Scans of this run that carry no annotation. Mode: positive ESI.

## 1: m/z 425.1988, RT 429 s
{"peak_mz": [151.090, 156.986, 162.033, 187.012, 193.051, 233.911, 267.176, 268.158, 273.205, 283.141, 285.180, 288.921, 311.166, 318.167, 345.243, 346.244, 350.318, 350.873, 357.149, 359.231, 361.236, 363.177, 365.148, 383.335, 398.257, 402.201, 405.290, 423.233], "intensity": [369, 401, 369, 362, 377, 346, 417, 401, 409, 448, 582, 369, 511, 464, 369, 606, 362, 362, 393, 417, 999, 433, 346, 440, 362, 440, 495, 354]}

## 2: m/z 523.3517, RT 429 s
{"peak_mz": [109.099, 139.908, 169.935, 212.208, 226.954, 250.731, 257.112, 272.747, 273.179, 274.183, 282.141, 293.700, 297.206, 302.202, 346.233, 362.722, 371.316, 389.252, 413.318, 425.800, 468.293, 479.387, 482.429, 495.366, 500.086, 507.551, 521.227, 521.348], "intensity": [25, 22, 23, 21, 21, 31, 24, 26, 999, 168, 23, 24, 25, 29, 23, 26, 29, 21, 24, 22, 21, 23, 21, 23, 24, 21, 23, 55]}

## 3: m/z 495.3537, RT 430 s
{"peak_mz": [109.104, 121.915, 226.952, 229.213, 266.265, 267.164, 268.166, 275.203, 285.173, 286.176, 302.946, 303.185, 304.188, 321.191, 362.231, 362.295, 362.795, 362.921, 371.296, 371.349, 371.799, 372.302, 380.304, 380.805, 381.299, 381.805, 425.212, 426.220], "intensity": [199, 107, 162, 487, 105, 764, 367, 193, 663, 151, 115, 999, 208, 296, 113, 178, 348, 115, 540, 105, 351, 107, 674, 266, 162, 136, 323, 151]}

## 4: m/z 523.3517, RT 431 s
{"peak_mz": [273.180, 274.183, 275.183, 276.183, 521.339], "intensity": [999, 149, 25, 10, 13]}

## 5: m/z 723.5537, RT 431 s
{"peak_mz": [158.961, 267.163, 268.167, 269.165, 273.179, 274.030, 285.174, 286.177, 303.183, 304.188, 321.193, 322.195, 403.130, 405.146, 409.150, 411.177, 495.371, 496.373, 513.380, 514.384, 517.375, 531.397, 585.337, 591.358, 653.326, 654.328, 721.299, 721.409], "intensity": [57, 780, 126, 69, 225, 66, 999, 90, 566, 231, 112, 79, 71, 58, 105, 59, 816, 336, 492, 254, 64, 112, 125, 103, 140, 58, 71, 80]}

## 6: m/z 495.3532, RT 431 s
{"peak_mz": [149.098, 187.824, 211.204, 267.165, 268.167, 269.166, 273.189, 285.172, 286.179, 288.921, 303.183, 303.226, 304.188, 321.191, 362.233, 362.294, 362.415, 362.792, 371.403, 371.797, 373.809, 377.385, 380.305, 380.804, 390.310, 413.322, 425.218, 428.832], "intensity": [97, 106, 114, 359, 146, 121, 139, 999, 507, 97, 831, 94, 135, 204, 110, 307, 121, 115, 105, 209, 99, 99, 408, 202, 99, 124, 227, 99]}

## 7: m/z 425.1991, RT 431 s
{"peak_mz": [147.114, 181.089, 198.983, 202.094, 207.067, 221.133, 235.133, 239.841, 251.157, 263.156, 267.126, 281.137, 286.174, 288.923, 311.300, 317.716, 321.191, 327.145, 355.177, 357.149, 358.173, 359.217, 361.237, 365.192, 366.206, 385.189, 385.227, 405.719], "intensity": [248, 304, 267, 254, 285, 267, 279, 341, 242, 248, 273, 242, 298, 267, 298, 317, 273, 292, 285, 273, 323, 273, 999, 558, 273, 403, 267, 267]}

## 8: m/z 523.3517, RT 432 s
{"peak_mz": [273.182, 273.723, 274.184, 275.186, 521.345], "intensity": [999, 10, 199, 18, 15]}

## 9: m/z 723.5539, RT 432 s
{"peak_mz": [267.163, 268.164, 269.167, 273.179, 274.184, 285.175, 286.175, 303.184, 304.186, 306.180, 321.195, 404.147, 409.146, 472.135, 495.370, 496.372, 497.372, 513.383, 514.384, 531.398, 532.406, 585.338, 591.362, 614.386, 653.327, 654.333, 656.335, 721.460], "intensity": [999, 267, 84, 209, 71, 962, 187, 982, 144, 76, 170, 77, 109, 67, 796, 241, 98, 657, 134, 159, 84, 127, 81, 80, 246, 152, 59, 62]}

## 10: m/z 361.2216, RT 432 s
{"peak_mz": [118.949, 119.017, 133.063, 134.167, 149.110, 159.007, 171.120, 193.121, 205.121, 208.137, 213.884, 229.216, 235.131, 236.133, 262.862, 267.168, 273.179, 274.192, 275.199, 275.227, 285.175, 287.171, 306.182, 307.187, 317.168, 332.227, 340.179, 359.220], "intensity": [137, 121, 149, 126, 163, 115, 118, 132, 154, 126, 121, 137, 999, 174, 151, 224, 188, 606, 146, 163, 140, 129, 252, 123, 143, 135, 115, 281]}

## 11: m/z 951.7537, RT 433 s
{"peak_mz": [47.997, 217.100, 226.948, 267.162, 268.165, 273.198, 285.174, 286.179, 287.177, 303.185, 304.185, 321.193, 495.371, 496.191, 496.377, 497.378, 513.380, 513.483, 513.613, 514.385, 531.389, 723.582, 724.580, 725.592, 726.583, 727.551, 741.593, 742.589], "intensity": [37, 47, 58, 390, 88, 45, 462, 198, 58, 505, 97, 112, 999, 38, 331, 91, 436, 37, 45, 78, 142, 875, 428, 93, 45, 49, 176, 100]}

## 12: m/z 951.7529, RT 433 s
{"peak_mz": [267.164, 268.164, 273.181, 285.173, 286.177, 289.162, 303.183, 304.186, 321.190, 333.306, 383.220, 495.370, 495.473, 496.373, 497.373, 499.352, 513.331, 513.380, 514.382, 531.398, 532.401, 611.424, 613.115, 723.579, 724.583, 725.584, 741.588, 742.593], "intensity": [999, 209, 125, 776, 158, 55, 704, 146, 98, 49, 125, 681, 53, 157, 123, 46, 58, 310, 127, 116, 54, 49, 70, 539, 413, 145, 118, 62]}

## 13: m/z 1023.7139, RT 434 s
{"peak_mz": [273.020, 273.180, 274.182, 275.182, 289.097, 292.218, 371.166, 410.144, 425.127, 487.443, 516.255, 522.341, 523.060, 523.370, 523.429, 524.371, 525.368, 568.266, 767.552, 768.539, 773.563, 774.568, 775.421, 775.573, 777.517, 1019.744, 1020.741, 1021.721], "intensity": [46, 999, 190, 62, 51, 51, 45, 74, 57, 56, 49, 44, 53, 437, 45, 69, 89, 44, 45, 92, 262, 151, 47, 65, 55, 75, 50, 54]}

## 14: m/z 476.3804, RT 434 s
{"peak_mz": [198.097, 203.179, 226.950, 229.219, 230.219, 248.095, 248.192, 251.200, 252.197, 257.193, 268.181, 273.178, 285.176, 286.174, 290.109, 303.185, 309.193, 341.171, 362.293, 362.793, 363.291, 371.301, 371.804, 374.271, 380.311, 380.804, 409.154, 473.276], "intensity": [118, 112, 143, 178, 130, 127, 269, 999, 143, 130, 114, 346, 307, 109, 123, 273, 112, 180, 123, 253, 127, 450, 244, 121, 289, 157, 867, 134]}

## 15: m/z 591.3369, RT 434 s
{"peak_mz": [193.199, 267.165, 273.180, 274.184, 283.133, 285.173, 286.177, 301.145, 303.185, 304.186, 319.159, 321.194, 345.241, 346.244, 362.299, 362.796, 371.298, 371.800, 372.297, 380.304, 380.811, 476.399, 476.438, 523.379, 529.353, 546.356, 552.370, 569.380], "intensity": [218, 412, 899, 167, 247, 490, 220, 229, 823, 165, 177, 172, 320, 193, 369, 353, 841, 472, 158, 999, 291, 359, 186, 238, 327, 188, 176, 185]}

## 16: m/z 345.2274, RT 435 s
{"peak_mz": [124.001, 167.052, 169.087, 171.792, 194.128, 198.139, 215.146, 224.150, 235.201, 267.162, 275.184, 279.197, 285.166, 286.308, 297.052, 303.186, 313.220, 322.159, 323.152, 327.136, 340.950, 343.129, 343.177, 343.224], "intensity": [92, 131, 131, 94, 114, 92, 102, 116, 135, 85, 123, 109, 80, 104, 102, 92, 104, 90, 85, 85, 85, 181, 82, 999]}

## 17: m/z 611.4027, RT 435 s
{"peak_mz": [183.079, 235.125, 267.134, 272.296, 273.180, 274.187, 278.213, 295.166, 303.182, 303.237, 313.179, 321.148, 337.175, 345.173, 361.235, 362.239, 362.294, 362.798, 363.181, 366.233, 371.292, 371.806, 380.301, 381.307, 383.217, 384.222, 385.228, 609.391], "intensity": [25, 29, 30, 23, 92, 35, 19, 46, 31, 22, 44, 18, 29, 27, 146, 25, 19, 19, 26, 21, 31, 37, 31, 19, 999, 229, 34, 51]}

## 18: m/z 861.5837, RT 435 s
{"peak_mz": [235.133, 268.137, 273.179, 273.279, 274.182, 275.186, 301.217, 361.236, 362.238, 383.218, 384.325, 389.274, 454.235, 505.652, 507.905, 519.185, 520.201, 523.370, 524.377, 542.625, 586.351, 633.352, 633.397, 651.445, 668.198, 789.460, 859.301, 859.361], "intensity": [224, 53, 999, 62, 155, 79, 52, 346, 180, 97, 51, 59, 51, 57, 51, 54, 55, 719, 490, 60, 50, 50, 60, 54, 55, 58, 53, 67]}

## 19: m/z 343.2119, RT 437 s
{"peak_mz": [109.100, 121.104, 179.102, 191.106, 194.894, 216.242, 225.105, 232.951, 246.067, 261.117, 270.719, 270.857, 270.985, 273.178, 274.181, 283.135, 285.170, 301.164, 302.182, 307.257, 315.227, 319.176, 321.163, 327.147, 332.990, 337.174, 341.207, 341.263], "intensity": [437, 458, 479, 552, 375, 468, 604, 385, 395, 375, 364, 416, 406, 999, 437, 416, 385, 531, 406, 364, 416, 437, 416, 521, 427, 427, 437, 364]}

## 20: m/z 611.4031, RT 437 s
{"peak_mz": [135.117, 235.130, 267.131, 270.312, 272.169, 273.181, 274.184, 285.139, 286.157, 290.306, 304.181, 315.194, 337.180, 338.185, 343.224, 345.166, 359.202, 361.235, 362.239, 363.186, 371.286, 380.305, 381.197, 383.217, 384.221, 385.218, 476.373, 609.397], "intensity": [20, 65, 66, 22, 20, 120, 49, 22, 21, 22, 34, 43, 25, 21, 44, 21, 28, 77, 40, 29, 21, 32, 32, 999, 310, 37, 20, 35]}

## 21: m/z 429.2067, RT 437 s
{"peak_mz": [107.088, 110.043, 173.130, 182.116, 190.106, 234.165, 235.132, 238.752, 259.322, 267.158, 272.146, 274.193, 285.128, 285.178, 315.192, 332.209, 334.040, 343.218, 344.232, 361.234, 362.239, 363.240, 383.217, 383.277, 384.217, 416.144, 426.215, 427.307], "intensity": [80, 59, 59, 63, 59, 131, 193, 60, 58, 118, 58, 110, 64, 153, 158, 63, 61, 84, 77, 747, 159, 80, 999, 58, 241, 67, 90, 67]}

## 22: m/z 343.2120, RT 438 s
{"peak_mz": [63.056, 92.056, 122.105, 157.101, 188.901, 218.137, 219.105, 234.159, 237.296, 239.149, 258.253, 263.140, 271.201, 273.183, 274.184, 283.134, 283.189, 286.184, 296.223, 301.139, 303.193, 303.220, 311.107, 321.207, 321.705, 341.160, 341.211, 341.267], "intensity": [415, 352, 359, 394, 359, 394, 429, 662, 352, 352, 359, 401, 450, 922, 577, 493, 366, 373, 359, 457, 415, 366, 387, 542, 450, 479, 408, 999]}

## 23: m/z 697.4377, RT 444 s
{"peak_mz": [121.031, 234.157, 235.130, 249.149, 263.161, 265.175, 273.187, 274.186, 275.162, 276.164, 289.175, 291.144, 303.194, 314.177, 315.196, 329.314, 331.202, 343.225, 344.230, 359.223, 361.075, 361.236, 361.321, 362.239, 363.239, 367.281, 570.451, 695.403], "intensity": [24, 46, 103, 40, 39, 25, 36, 41, 209, 62, 30, 28, 31, 37, 74, 25, 22, 92, 33, 37, 22, 999, 22, 219, 46, 22, 22, 30]}

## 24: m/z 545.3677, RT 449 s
{"peak_mz": [95.122, 109.104, 119.084, 133.031, 147.112, 150.093, 169.121, 219.178, 245.106, 246.058, 248.110, 257.192, 263.201, 267.162, 291.117, 317.177, 318.179, 319.181, 319.232, 321.243, 323.190, 335.187, 336.192, 353.196, 418.228, 459.271, 462.167, 481.219], "intensity": [87, 81, 58, 73, 91, 70, 66, 62, 94, 63, 83, 83, 62, 68, 94, 999, 134, 115, 146, 71, 70, 227, 117, 83, 73, 66, 74, 71]}

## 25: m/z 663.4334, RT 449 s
{"peak_mz": [141.082, 148.811, 163.111, 224.103, 229.220, 235.018, 241.954, 261.123, 273.198, 276.176, 279.120, 309.290, 310.289, 318.192, 319.225, 323.195, 330.145, 336.193, 337.195, 343.226, 343.304, 344.145, 344.226, 345.227, 383.218, 413.221, 630.145, 661.362], "intensity": [27, 31, 24, 25, 29, 38, 29, 25, 33, 28, 30, 30, 24, 24, 28, 65, 28, 24, 48, 999, 34, 31, 288, 31, 118, 25, 24, 31]}

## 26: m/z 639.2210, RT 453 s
{"peak_mz": [144.076, 273.069, 273.184, 319.232, 333.240, 337.232, 343.224, 384.239, 411.233, 448.212, 465.224, 493.220, 494.221, 503.210, 504.205, 505.204, 508.227, 523.368, 524.241, 525.239, 527.233, 537.213, 552.234, 553.238, 565.198, 583.243, 611.247, 625.403], "intensity": [125, 130, 142, 142, 130, 170, 339, 139, 118, 115, 211, 593, 291, 190, 127, 134, 115, 149, 142, 168, 125, 291, 999, 598, 127, 149, 185, 125]}

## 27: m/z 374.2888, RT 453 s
{"peak_mz": [105.071, 105.952, 122.060, 144.110, 186.126, 193.203, 209.191, 218.145, 219.090, 220.929, 267.155, 269.198, 271.207, 273.184, 274.182, 285.164, 285.268, 289.990, 322.208, 325.880, 330.691, 335.274, 353.158, 371.155, 372.045, 372.166], "intensity": [709, 596, 838, 790, 693, 741, 596, 951, 564, 596, 661, 596, 629, 500, 629, 774, 725, 822, 838, 838, 677, 661, 999, 677, 596, 548]}

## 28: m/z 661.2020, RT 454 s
{"peak_mz": [134.029, 234.164, 273.184, 275.163, 294.936, 319.214, 319.226, 320.232, 332.198, 334.141, 336.193, 343.118, 343.224, 344.225, 361.238, 395.279, 409.161, 433.311, 452.789, 503.201, 522.159, 533.337, 557.236, 558.238, 591.357, 596.091, 619.345, 622.308], "intensity": [77, 77, 88, 87, 81, 100, 83, 87, 87, 79, 85, 92, 999, 303, 81, 92, 107, 100, 79, 92, 75, 102, 79, 81, 98, 83, 83, 81]}

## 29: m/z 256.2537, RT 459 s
{"peak_mz": [50.063, 95.083, 116.110, 123.118, 133.031, 156.891, 165.156, 171.109, 172.975, 184.173, 186.188, 187.033, 189.157, 192.895, 200.008, 202.125, 207.089, 211.147, 214.224, 217.023, 217.252, 218.215, 224.195, 236.104, 237.180], "intensity": [769, 648, 594, 500, 554, 702, 661, 540, 661, 702, 729, 675, 486, 648, 554, 635, 554, 810, 527, 513, 486, 743, 486, 716, 999]}

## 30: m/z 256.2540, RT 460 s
{"peak_mz": [85.982, 119.084, 125.007, 133.097, 157.118, 158.919, 159.070, 163.055, 168.927, 178.984, 183.916, 184.168, 185.112, 186.104, 189.051, 190.103, 197.025, 203.080, 206.143, 213.924, 215.087, 220.208, 232.255, 237.149, 237.180, 241.156, 243.042, 254.140], "intensity": [677, 886, 741, 645, 870, 580, 870, 935, 725, 677, 613, 757, 773, 725, 677, 709, 693, 854, 806, 773, 597, 597, 789, 580, 580, 999, 725, 709]}

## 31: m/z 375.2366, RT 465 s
{"peak_mz": [133.062, 139.038, 167.036, 193.081, 195.064, 208.008, 233.869, 248.178, 249.146, 250.149, 263.124, 264.168, 288.206, 289.210, 290.195, 301.210, 305.244, 309.277, 315.192, 329.214, 330.217, 331.216, 333.215, 336.066, 336.179, 357.292, 358.239, 373.236], "intensity": [145, 179, 142, 160, 148, 160, 160, 209, 999, 339, 136, 154, 648, 557, 142, 233, 136, 151, 142, 409, 139, 176, 160, 151, 166, 173, 139, 142]}

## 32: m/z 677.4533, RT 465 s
{"peak_mz": [158.965, 244.117, 245.154, 263.134, 316.897, 321.245, 323.246, 331.162, 337.238, 343.226, 361.745, 364.259, 368.874, 403.153, 438.868, 469.750, 471.124, 533.136, 562.758, 616.324, 618.262, 626.006, 637.079, 643.413, 644.712, 666.306, 674.316, 675.421], "intensity": [445, 434, 478, 575, 391, 500, 402, 445, 500, 413, 521, 597, 478, 402, 445, 510, 478, 760, 467, 500, 391, 641, 478, 999, 478, 434, 347, 500]}

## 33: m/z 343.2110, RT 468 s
{"peak_mz": [133.102, 139.000, 159.121, 163.146, 177.121, 178.136, 179.144, 186.126, 242.198, 259.206, 266.141, 268.174, 270.120, 273.179, 277.210, 278.223, 278.320, 279.219, 286.729, 295.229, 299.185, 301.209, 305.252, 306.244, 339.092, 341.114], "intensity": [421, 410, 547, 389, 473, 431, 526, 463, 410, 337, 368, 379, 442, 652, 936, 368, 326, 494, 589, 431, 463, 410, 999, 294, 589, 484]}

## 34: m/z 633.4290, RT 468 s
{"peak_mz": [112.098, 134.072, 150.020, 226.953, 288.933, 290.977, 292.194, 320.253, 321.276, 335.175, 335.911, 369.174, 413.253, 420.910, 425.915, 463.121, 491.303, 508.276, 541.924, 553.390, 569.922, 570.673, 589.433, 613.471, 620.355, 631.398, 631.442, 631.474], "intensity": [589, 671, 616, 958, 849, 602, 630, 671, 767, 602, 575, 657, 575, 671, 712, 602, 849, 575, 575, 767, 589, 657, 575, 767, 698, 726, 630, 999]}

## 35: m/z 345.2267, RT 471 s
{"peak_mz": [109.102, 117.072, 149.032, 156.138, 190.128, 200.863, 201.148, 207.139, 235.127, 236.136, 247.172, 249.155, 261.136, 274.063, 279.180, 288.684, 299.190, 301.214, 310.749, 317.207, 318.259, 320.001, 325.173, 326.229, 334.240, 337.227, 341.233, 343.225], "intensity": [48, 55, 50, 49, 52, 62, 50, 56, 48, 49, 89, 50, 50, 53, 50, 63, 46, 46, 50, 56, 50, 61, 57, 60, 52, 55, 50, 999]}

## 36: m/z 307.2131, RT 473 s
{"peak_mz": [135.113, 137.129, 145.101, 172.069, 174.137, 175.150, 179.139, 203.131, 209.154, 211.165, 221.992, 227.176, 233.233, 238.180, 243.208, 259.203, 259.238, 260.239, 262.224, 267.155, 277.208, 287.221, 287.248, 301.887, 305.163, 305.205, 305.247], "intensity": [480, 362, 250, 243, 276, 342, 296, 243, 237, 237, 368, 256, 283, 296, 283, 184, 999, 289, 289, 250, 263, 243, 243, 283, 250, 296, 572]}

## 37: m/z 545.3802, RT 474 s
{"peak_mz": [102.984, 124.069, 210.191, 241.097, 254.876, 258.284, 263.118, 337.226, 347.080, 350.891, 361.052, 451.232, 475.108, 477.193, 501.577, 512.827, 543.157, 543.198], "intensity": [999, 924, 660, 735, 754, 716, 961, 754, 660, 698, 698, 679, 716, 811, 698, 754, 735, 698]}

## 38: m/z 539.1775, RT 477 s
{"peak_mz": [90.974, 129.071, 145.022, 158.959, 161.097, 200.947, 261.155, 292.909, 322.895, 323.127, 336.927, 351.190, 415.246, 431.222, 449.209, 460.276, 462.856, 472.207, 474.116, 481.267, 489.322, 507.447, 523.423, 530.358, 530.780, 536.103, 536.343, 536.581], "intensity": [762, 762, 881, 745, 745, 711, 898, 864, 643, 643, 695, 796, 661, 881, 677, 914, 643, 711, 948, 999, 762, 948, 728, 677, 728, 643, 643, 643]}

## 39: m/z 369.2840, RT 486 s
{"peak_mz": [106.086, 126.941, 213.162, 217.159, 224.047, 231.102, 242.029, 273.181, 287.232, 289.178, 290.296, 309.323, 317.206, 317.692, 326.187, 327.232, 328.235, 329.215, 331.260, 342.234, 345.241, 346.246, 347.004, 350.263, 351.310, 357.067, 367.267, 367.411], "intensity": [142, 136, 157, 136, 136, 136, 174, 142, 166, 130, 168, 148, 222, 154, 145, 999, 387, 145, 145, 139, 355, 216, 166, 171, 136, 133, 366, 139]}

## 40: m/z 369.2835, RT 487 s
{"peak_mz": [141.959, 160.814, 171.110, 189.999, 190.169, 249.143, 271.135, 285.141, 299.188, 307.128, 313.160, 326.730, 327.228, 328.234, 330.250, 335.293, 341.156, 345.240, 345.308, 348.247, 351.094, 351.314, 357.029, 364.936, 367.133, 367.241, 367.268, 367.682], "intensity": [95, 95, 102, 97, 108, 106, 93, 93, 99, 113, 95, 106, 999, 280, 106, 88, 106, 303, 104, 97, 97, 102, 122, 120, 95, 99, 131, 104]}

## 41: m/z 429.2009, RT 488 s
{"peak_mz": [189.868, 226.927, 226.950, 227.960, 265.214, 281.193, 296.247, 302.185, 319.194, 324.872, 326.920, 328.242, 333.241, 335.858, 337.205, 345.238, 348.262, 355.223, 363.240, 367.224, 370.719, 371.946, 391.133, 407.204, 414.177, 427.249, 427.314], "intensity": [594, 468, 404, 645, 481, 607, 481, 809, 518, 582, 443, 455, 569, 594, 404, 569, 544, 936, 430, 455, 518, 720, 569, 999, 506, 746, 569]}

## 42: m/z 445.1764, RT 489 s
{"peak_mz": [80.885, 109.098, 118.087, 156.144, 220.114, 226.954, 243.938, 274.799, 288.137, 289.127, 290.144, 320.169, 325.210, 333.117, 345.238, 347.205, 349.264, 350.278, 365.263, 398.198, 406.168, 406.726, 407.095, 410.145, 423.476, 431.347, 443.298, 443.322], "intensity": [512, 524, 670, 512, 548, 524, 841, 487, 475, 512, 475, 573, 645, 621, 585, 512, 585, 634, 560, 524, 524, 487, 548, 706, 524, 560, 999, 902]}

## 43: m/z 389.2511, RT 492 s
{"peak_mz": [133.093, 149.032, 159.115, 174.132, 179.066, 190.109, 193.119, 205.079, 222.158, 236.200, 246.105, 251.053, 251.158, 259.159, 263.014, 263.162, 263.815, 264.162, 265.162, 280.169, 285.229, 303.194, 331.264, 341.174, 345.204, 371.257, 372.255, 387.184], "intensity": [70, 73, 85, 75, 73, 75, 82, 83, 116, 80, 83, 87, 144, 80, 82, 999, 77, 313, 78, 75, 78, 80, 72, 75, 77, 100, 72, 75]}

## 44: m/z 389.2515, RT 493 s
{"peak_mz": [150.108, 173.091, 191.093, 193.131, 220.926, 222.165, 223.210, 251.165, 262.174, 263.162, 264.163, 267.169, 269.127, 291.199, 293.898, 296.092, 302.221, 319.220, 321.259, 328.177, 334.062, 358.704, 368.861, 371.260, 387.154, 387.214, 387.246, 387.371], "intensity": [77, 81, 97, 77, 77, 164, 100, 77, 79, 999, 262, 90, 100, 95, 79, 91, 200, 86, 100, 84, 79, 81, 100, 106, 98, 146, 121, 84]}

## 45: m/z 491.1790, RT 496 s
{"peak_mz": [154.992, 175.089, 181.081, 217.100, 269.189, 288.896, 288.921, 301.175, 311.208, 317.205, 355.110, 356.115, 393.221, 397.832, 401.269, 410.245, 415.255, 419.182, 423.750, 424.180, 428.211, 429.213, 444.186, 445.186, 446.184, 460.291, 489.238, 489.311], "intensity": [138, 144, 138, 136, 138, 157, 277, 149, 149, 133, 999, 293, 144, 138, 138, 138, 144, 133, 136, 176, 255, 144, 966, 793, 320, 133, 141, 261]}

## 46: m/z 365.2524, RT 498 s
{"peak_mz": [110.037, 148.118, 149.093, 158.966, 159.118, 179.107, 180.111, 181.089, 196.785, 222.159, 226.953, 237.148, 240.169, 263.160, 264.166, 277.177, 278.178, 286.312, 291.193, 317.685, 319.203, 320.271, 327.233, 331.731, 332.249, 347.253, 347.295, 348.258], "intensity": [133, 113, 653, 271, 120, 253, 251, 118, 135, 526, 338, 297, 118, 999, 124, 204, 189, 135, 111, 116, 155, 147, 175, 113, 116, 264, 124, 116]}

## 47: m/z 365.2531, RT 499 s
{"peak_mz": [64.072, 83.100, 149.092, 159.965, 165.087, 167.069, 193.122, 193.890, 207.138, 208.143, 219.132, 222.161, 223.163, 226.951, 228.916, 234.157, 237.146, 250.190, 251.161, 262.151, 263.161, 264.165, 277.175, 291.195, 311.114, 347.260, 348.260, 363.245], "intensity": [50, 41, 199, 38, 90, 39, 48, 48, 40, 64, 38, 203, 85, 126, 38, 55, 43, 62, 98, 65, 999, 214, 54, 131, 38, 160, 120, 47]}

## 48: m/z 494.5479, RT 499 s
{"peak_mz": [48.062, 135.114, 156.087, 220.929, 224.935, 226.951, 242.853, 242.912, 264.191, 270.310, 271.116, 288.919, 294.933, 314.825, 353.182, 355.105, 355.662, 356.110, 357.104, 386.827, 391.133, 415.154, 430.173, 444.194, 449.208, 451.098, 478.195, 483.309], "intensity": [239, 233, 209, 449, 257, 287, 221, 281, 239, 239, 377, 233, 233, 233, 341, 275, 299, 999, 275, 347, 269, 239, 269, 580, 263, 221, 257, 221]}

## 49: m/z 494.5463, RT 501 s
{"peak_mz": [120.990, 169.823, 202.759, 213.035, 213.168, 219.108, 257.243, 269.306, 288.920, 317.160, 351.701, 355.107, 356.112, 357.106, 358.107, 393.841, 417.273, 429.217, 431.274, 441.206, 444.186, 445.184, 446.182, 449.219, 465.197, 478.503, 492.217, 492.531], "intensity": [187, 260, 236, 219, 207, 203, 191, 203, 930, 240, 207, 999, 374, 438, 422, 215, 215, 219, 199, 179, 702, 617, 426, 361, 179, 175, 203, 179]}

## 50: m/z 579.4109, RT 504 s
{"peak_mz": [113.060, 143.862, 177.115, 188.802, 221.228, 239.232, 241.803, 273.033, 279.230, 301.175, 301.212, 302.214, 303.213, 319.176, 321.380, 325.201, 331.216, 341.149, 387.218, 416.854, 430.243, 446.355, 454.023, 455.759, 465.232, 515.306, 532.268, 556.444], "intensity": [50, 45, 38, 35, 35, 34, 44, 35, 38, 39, 999, 284, 55, 34, 42, 59, 34, 38, 35, 37, 39, 42, 38, 39, 44, 36, 37, 35]}

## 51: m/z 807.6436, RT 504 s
{"peak_mz": [95.942, 119.086, 135.144, 195.859, 295.195, 296.205, 301.075, 302.673, 303.189, 313.207, 314.209, 331.216, 332.212, 349.310, 369.225, 413.242, 431.086, 512.359, 527.261, 551.434, 552.439, 553.433, 554.465, 556.435, 569.443, 573.435, 588.456, 736.880], "intensity": [73, 88, 86, 75, 683, 109, 83, 72, 69, 507, 172, 471, 184, 77, 67, 70, 88, 69, 69, 999, 338, 136, 93, 70, 262, 67, 99, 85]}

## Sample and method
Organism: Cyanobacteria
MS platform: maXis
Preparation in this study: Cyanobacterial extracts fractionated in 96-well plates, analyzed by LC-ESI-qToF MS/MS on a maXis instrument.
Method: LC-ESI-qToF MS/MS, maXis
Study: Cyanobacteria
